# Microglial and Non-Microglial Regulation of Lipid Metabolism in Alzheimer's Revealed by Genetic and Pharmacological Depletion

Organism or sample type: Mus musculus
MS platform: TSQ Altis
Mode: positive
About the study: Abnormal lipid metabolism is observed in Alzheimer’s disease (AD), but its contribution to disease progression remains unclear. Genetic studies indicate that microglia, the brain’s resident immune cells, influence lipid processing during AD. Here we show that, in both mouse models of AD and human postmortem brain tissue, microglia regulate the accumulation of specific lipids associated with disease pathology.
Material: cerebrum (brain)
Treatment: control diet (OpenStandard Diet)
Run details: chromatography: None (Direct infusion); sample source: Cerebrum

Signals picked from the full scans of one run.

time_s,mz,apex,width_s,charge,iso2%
67,637.0,1.6e5,8,-,-
67,661.8,1.5e5,9,-,-
67,610.1,1.3e5,27,-,-
67,635.8,1.3e5,8,-,-
67,717.9,2.7e5,5,-,-
67,945.8,2.5e5,7,-,-
67,933.8,2.5e5,34,-,-
67,976.8,2.1e5,14,-,-
68,984.7,2.5e5,28,-,-
68,946.2,2.5e5,10,-,-
68,950.1,2.3e5,9,-,-
68,962.8,2.2e5,10,-,-
68,990.3,2.2e5,13,-,-
68,949.2,2.1e5,11,-,-
68,671.9,1.3e5,6,-,-
69,918.7,2.3e5,30,-,-
69,895.8,2.1e5,7,-,-
69,638.3,1.7e5,13,-,-
69,625.8,1.1e5,7,-,-
70,720.9,2.8e5,10,-,-
70,985.4,2.6e5,27,-,-
70,876.2,2.5e5,5,-,-
70,907.7,2.4e5,23,-,-
70,627.0,1.9e5,22,-,-
70,657.5,1.7e5,7,-,-
71,942.4,2.3e5,10,-,-
71,642.4,1.7e5,22,-,-
71,656.1,1.4e5,35,-,-
71,608.7,1.2e5,26,-,-
71,894.2,2.0e5,5,-,-
72,978.8,2.4e5,25,-,-
72,921.0,2.4e5,18,-,-
72,935.0,2.2e5,7,-,-
73,914.2,2.8e5,6,-,-
73,716.2,2.6e5,25,-,-
73,934.1,2.3e5,13,-,-
73,617.4,2.2e5,16,-,-
73,866.0,2.2e5,6,-,-
73,929.8,2.1e5,5,-,-
73,615.6,2.1e5,13,-,-
73,976.3,2.1e5,6,-,-
73,933.1,2.0e5,6,-,-
73,869.0,1.8e5,6,-,-
73,650.1,1.5e5,6,-,-
74,711.9,3.3e5,6,-,-
74,866.6,3.0e5,23,-,-
74,964.2,2.4e5,27,-,-
74,940.1,2.3e5,14,-,-
74,911.5,2.3e5,10,-,-
74,924.2,2.3e5,10,-,-
74,687.0,2.2e5,7,-,-
74,966.5,2.2e5,17,-,-
74,892.8,2.0e5,5,-,-
75,879.6,2.9e5,21,-,-
75,885.5,2.7e5,10,-,-
75,945.5,2.6e5,27,-,-
75,974.1,2.4e5,19,-,-
75,994.7,2.3e5,9,-,-
75,947.1,1.8e5,8,-,-
75,638.6,1.6e5,17,-,-
75,837.4,4.2e5,6,-,-
75,861.4,2.9e5,6,-,-
75,975.5,2.2e5,15,-,-
75,894.4,2.1e5,4,-,-
75,983.2,2.1e5,17,-,-
75,926.1,2.1e5,17,-,-
75,920.1,2.0e5,9,-,-
75,619.4,1.9e5,5,-,-
76,746.9,1.6e6,12,-,-
76,931.9,2.4e5,32,-,-
76,993.7,2.1e5,22,-,-
76,616.6,1.7e5,19,-,-
76,658.6,1.7e5,13,-,-
76,620.6,1.4e5,18,-,-
76,636.9,1.2e5,5,-,-
77,909.4,2.1e5,28,-,-
77,962.2,1.8e5,13,-,-
77,647.3,1.7e5,8,-,-
77,619.9,1.6e5,4,-,-
77,612.2,1.3e5,15,-,-
78,916.7,2.9e5,73,-,-
78,996.4,2.5e5,26,-,-
78,912.0,2.4e5,17,-,-
78,929.6,2.2e5,10,-,-
78,960.2,1.9e5,6,-,-
78,906.0,1.7e5,9,-,-
78,644.2,1.6e5,12,-,-
78,648.9,1.2e5,6,-,-
79,825.1,3.3e5,26,-,-
79,874.7,2.7e5,26,-,-
79,973.1,2.6e5,16,-,-
79,997.4,2.6e5,18,-,-
79,918.9,2.6e5,6,-,-
79,889.0,2.3e5,7,-,-
79,639.8,1.6e5,7,-,-
79,689.7,2.7e5,7,-,-
79,951.8,2.5e5,15,-,-
79,929.0,2.5e5,28,-,-
79,941.9,2.4e5,6,-,-
79,968.3,2.3e5,8,-,-
